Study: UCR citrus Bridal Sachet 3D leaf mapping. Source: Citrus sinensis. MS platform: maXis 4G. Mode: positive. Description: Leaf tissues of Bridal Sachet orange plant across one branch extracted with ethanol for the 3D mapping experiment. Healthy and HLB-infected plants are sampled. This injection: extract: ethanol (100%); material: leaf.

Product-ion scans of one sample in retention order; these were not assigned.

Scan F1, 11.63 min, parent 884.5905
89.060;11 131.070;25 133.085;20 150.061;10 165.089;37 171.062;11
184.882;11 233.190;31 236.964;11 255.142;10 260.216;29 277.168;10
277.211;28 324.859;12 340.854;10 479.247;10 534.217;12 566.985;15
625.416;10 713.443;25 738.486;10 757.456;12 759.461;19 788.184;10
867.555;11 868.564;13 871.232;10 884.590;100

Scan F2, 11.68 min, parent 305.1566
164.904;5 167.017;6 178.094;6 184.910;8 185.098;8 209.113;5
227.127;6 242.829;7 248.875;5 251.188;3 256.083;6 257.905;8
271.153;7 285.816;6 289.122;4 301.894;4 305.154;100

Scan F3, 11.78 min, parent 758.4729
113.131;2 117.098;2 133.079;2 161.130;2 171.070;3 179.117;2
185.081;2 234.186;2 272.150;2 278.219;2 305.233;2 347.167;3
419.219;2 435.221;2 463.241;3 478.794;2 479.245;3 507.265;3
523.265;3 525.134;2 685.371;3 738.489;2 754.526;6 755.458;3
755.526;5 755.805;2 756.554;2 758.474;100

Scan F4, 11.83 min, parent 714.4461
89.058;2 133.087;2 155.065;3 171.062;4 199.091;2 243.123;2
271.151;2 288.147;1 331.173;4 347.168;2 375.206;1 463.242;3
479.244;3 581.341;3 581.373;2 641.350;3 711.500;2 712.509;1
714.449;100

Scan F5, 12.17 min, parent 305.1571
199.143;9 303.137;9 305.158;100

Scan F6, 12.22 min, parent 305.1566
138.904;6 162.902;7 187.966;5 228.127;8 235.207;9 281.919;7
303.144;4 305.153;100

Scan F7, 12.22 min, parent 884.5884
119.045;4 121.064;4 122.067;5 131.070;4 133.086;11 147.075;6
172.077;4 177.118;9 185.075;4 209.083;5 209.115;4 221.153;4
233.192;34 260.216;5 277.213;7 311.294;6 625.383;5 626.408;6
665.430;5 713.441;20 714.437;7 715.437;10 745.426;5 758.509;4
797.262;4 867.572;13 868.564;9 884.596;100

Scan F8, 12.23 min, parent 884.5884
87.040;10 89.058;9 133.081;9 150.069;5 177.112;5 187.056;7
209.117;5 233.185;18 234.195;5 277.221;13 278.222;7 306.013;5
463.236;5 479.251;7 534.840;4 650.477;5 669.417;7 670.413;7
713.447;37 714.482;11 715.009;5 739.441;5 829.848;5 867.577;12
869.589;10 872.372;5 881.358;5 884.596;100

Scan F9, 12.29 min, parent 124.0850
123.090;12 123.962;8 124.086;100

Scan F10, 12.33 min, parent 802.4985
89.059;2 121.063;4 155.063;2 159.122;2 174.100;2 186.126;3
215.093;2 243.117;4 244.169;2 273.130;3 277.210;2 287.143;2
331.163;3 332.173;2 375.202;5 435.211;2 463.254;3 551.299;3
567.307;2 588.355;2 670.425;3 689.372;2 782.696;2 798.544;8
799.468;2 799.547;8 800.551;3 802.494;100

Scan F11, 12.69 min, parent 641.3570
133.089;22 183.096;11 185.044;16 185.080;9 311.125;11 334.157;8
394.860;12 408.217;11 415.285;12 427.140;15 478.278;20 563.355;13
574.483;10 601.506;11 623.523;11 626.399;8 638.846;12 639.308;15
639.372;100

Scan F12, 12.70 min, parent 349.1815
89.055;6 347.163;15 349.183;100
